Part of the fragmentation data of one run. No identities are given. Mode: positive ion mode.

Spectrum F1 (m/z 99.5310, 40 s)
mz_array: [79.0181, 88.0209, 94.0278, 96.0102, 97.0282]
intensity_array: [29, 55, 48, 100, 38]

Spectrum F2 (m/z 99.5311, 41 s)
mz_array: [81.0702, 88.0231, 96.0062, 97.0274]
intensity_array: [44, 37, 35, 100]

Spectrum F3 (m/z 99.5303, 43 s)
mz_array: [88.0315, 96.0092, 97.0284]
intensity_array: [100, 31, 75]

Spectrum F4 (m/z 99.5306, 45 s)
mz_array: [85.5194, 87.5238, 96.0096]
intensity_array: [74, 100, 71]

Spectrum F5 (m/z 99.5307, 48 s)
mz_array: [85.5172, 87.1602, 94.0247, 97.5181]
intensity_array: [55, 44, 44, 100]

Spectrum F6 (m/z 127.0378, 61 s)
mz_array: [84.9591, 92.8910, 100.0239, 101.0589, 102.9666, 109.0262, 116.9642, 127.0380]
intensity_array: [11, 6, 3, 4, 4, 28, 4, 100]

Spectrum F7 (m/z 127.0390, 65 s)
mz_array: [81.0318, 84.0792, 84.9601, 85.1194, 102.9642, 109.0260, 120.9800, 127.0366]
intensity_array: [25, 9, 22, 5, 10, 31, 10, 100]

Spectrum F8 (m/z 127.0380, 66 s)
mz_array: [83.0804, 84.9572, 97.9932, 98.0608, 109.0279, 119.0519, 127.0364]
intensity_array: [15, 40, 9, 9, 100, 9, 59]

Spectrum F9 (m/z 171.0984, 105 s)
mz_array: [84.9573, 109.0607, 111.0679, 133.9816, 139.0176, 144.0210, 153.0816, 166.9841, 171.0981]
intensity_array: [5, 13, 10, 12, 7, 6, 8, 9, 100]

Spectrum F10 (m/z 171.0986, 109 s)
mz_array: [120.9827, 125.0015, 125.0936, 126.0439, 130.0083, 139.0172, 167.0127, 168.0169, 171.0988]
intensity_array: [10, 4, 9, 7, 6, 14, 10, 5, 100]

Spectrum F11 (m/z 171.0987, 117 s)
mz_array: [82.0631, 84.0819, 97.0040, 139.0188, 140.0203, 148.0275, 150.0133, 167.0122, 171.0985]
intensity_array: [6, 6, 9, 10, 5, 11, 6, 7, 100]

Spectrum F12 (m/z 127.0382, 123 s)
mz_array: [84.0791, 84.9590, 101.0125, 109.0282, 127.0382]
intensity_array: [9, 8, 4, 31, 100]

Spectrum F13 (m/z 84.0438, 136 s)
mz_array: [80.8681, 84.0416]
intensity_array: [10, 100]

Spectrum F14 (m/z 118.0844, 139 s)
mz_array: [77.0029, 111.0469, 118.0835]
intensity_array: [14, 6, 100]

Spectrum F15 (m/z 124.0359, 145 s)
mz_array: [95.0445, 109.0354, 111.0345, 113.0357, 119.0272, 122.0250, 124.0376]
intensity_array: [6, 8, 8, 11, 13, 10, 100]

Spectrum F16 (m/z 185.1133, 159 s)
mz_array: [83.0840, 83.9409, 85.0652, 93.0373, 101.0819, 111.0434, 119.0278, 124.0309, 125.0908, 140.1047, 145.1030, 149.0152, 162.0312, 163.1073, 176.0264, 178.0304, 181.0281, 185.1127]
intensity_array: [5, 5, 10, 4, 5, 4, 6, 5, 5, 5, 6, 9, 7, 9, 5, 6, 10, 100]

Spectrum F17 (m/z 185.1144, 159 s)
mz_array: [75.0256, 79.0196, 93.0363, 98.9766, 143.9752, 163.1167, 164.0201, 168.0658, 169.0103, 181.0373, 185.1164]
intensity_array: [11, 5, 15, 6, 8, 6, 6, 7, 5, 6, 100]

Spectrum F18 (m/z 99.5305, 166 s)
mz_array: [81.9606, 88.0244, 90.9447, 97.0271]
intensity_array: [56, 100, 40, 98]

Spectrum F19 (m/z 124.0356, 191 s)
mz_array: [88.0202, 90.0181, 101.0288, 102.9705, 109.0288, 121.9994, 124.0371]
intensity_array: [10, 7, 10, 10, 9, 4, 100]

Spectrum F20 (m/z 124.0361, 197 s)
mz_array: [80.0458, 100.0331, 109.0263, 119.0160, 124.0362]
intensity_array: [9, 10, 20, 8, 100]

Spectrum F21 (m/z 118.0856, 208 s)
mz_array: [90.9019, 116.0154, 118.0858]
intensity_array: [8, 13, 100]

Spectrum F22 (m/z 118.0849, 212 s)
mz_array: [97.0259, 115.0446, 118.0865]
intensity_array: [10, 13, 100]

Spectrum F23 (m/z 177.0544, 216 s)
mz_array: [137.0265, 148.9891, 149.0216, 150.0316, 156.0349, 177.0583]
intensity_array: [8, 7, 100, 12, 5, 8]

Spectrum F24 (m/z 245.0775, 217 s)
mz_array: [97.0237, 107.0563, 109.0984, 121.1014, 124.0879, 125.9715, 162.0220, 168.0497, 169.0299, 174.9762, 176.0214, 185.0453, 186.1271, 189.9876, 195.0026, 198.8246, 201.0318, 202.0404, 207.1406, 220.0290, 227.1781, 228.1284, 245.0775]
intensity_array: [5, 9, 5, 5, 4, 7, 12, 6, 11, 7, 5, 6, 5, 7, 3, 4, 7, 7, 6, 8, 4, 10, 100]

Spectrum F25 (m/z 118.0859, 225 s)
mz_array: [77.0198, 100.0397, 118.0844]
intensity_array: [12, 9, 100]

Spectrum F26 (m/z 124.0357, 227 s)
mz_array: [106.5292, 109.0280, 120.5025, 124.0360]
intensity_array: [17, 12, 14, 100]

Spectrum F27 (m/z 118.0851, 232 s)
mz_array: [109.0332, 118.0848]
intensity_array: [11, 100]

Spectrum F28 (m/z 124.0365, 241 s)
mz_array: [79.0538, 96.0464, 101.0386, 113.0362, 118.0181, 124.0376]
intensity_array: [26, 10, 12, 10, 8, 100]

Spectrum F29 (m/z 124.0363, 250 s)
mz_array: [83.9767, 88.0244, 121.0486, 124.0366]
intensity_array: [6, 10, 10, 100]

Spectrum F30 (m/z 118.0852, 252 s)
mz_array: [97.5180, 98.9768, 118.0846]
intensity_array: [14, 10, 100]

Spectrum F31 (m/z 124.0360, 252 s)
mz_array: [90.9437, 107.0629, 124.0356]
intensity_array: [10, 8, 100]

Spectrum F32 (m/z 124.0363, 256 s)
mz_array: [82.0625, 99.9490, 105.9321, 124.0367]
intensity_array: [11, 9, 5, 100]

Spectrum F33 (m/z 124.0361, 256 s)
mz_array: [90.9456, 91.9486, 119.0415, 124.0365]
intensity_array: [5, 11, 12, 100]

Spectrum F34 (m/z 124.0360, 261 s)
mz_array: [88.0214, 90.9453, 100.0236, 101.0308, 108.9523, 124.0372]
intensity_array: [7, 4, 16, 9, 6, 100]

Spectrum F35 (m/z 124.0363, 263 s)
mz_array: [79.0588, 81.0347, 107.0574, 108.9570, 124.0368]
intensity_array: [5, 12, 13, 11, 100]

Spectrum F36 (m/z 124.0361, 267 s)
mz_array: [101.0389, 102.0409, 124.0355]
intensity_array: [8, 12, 100]

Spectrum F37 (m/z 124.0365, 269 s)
mz_array: [97.0395, 104.0113, 112.0388, 122.0219, 124.0367]
intensity_array: [6, 9, 9, 11, 100]

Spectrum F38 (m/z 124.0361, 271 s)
mz_array: [81.0681, 101.0396, 124.0373]
intensity_array: [5, 9, 100]

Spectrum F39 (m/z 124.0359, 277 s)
mz_array: [117.9596, 118.0320, 124.0380]
intensity_array: [6, 14, 100]

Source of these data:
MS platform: maXis
Study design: Fecal samples from a twin cohort were analysed by untargeted LC-MS to find non-invasive biomarkers of disease severity in non-alcoholic fatty liver disease. Healthy participants are compared with people with liver cirrhosis.
Run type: blank
Method: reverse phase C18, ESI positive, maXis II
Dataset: twin study
Keywords: fecal, NAFLD, twins
MassIVE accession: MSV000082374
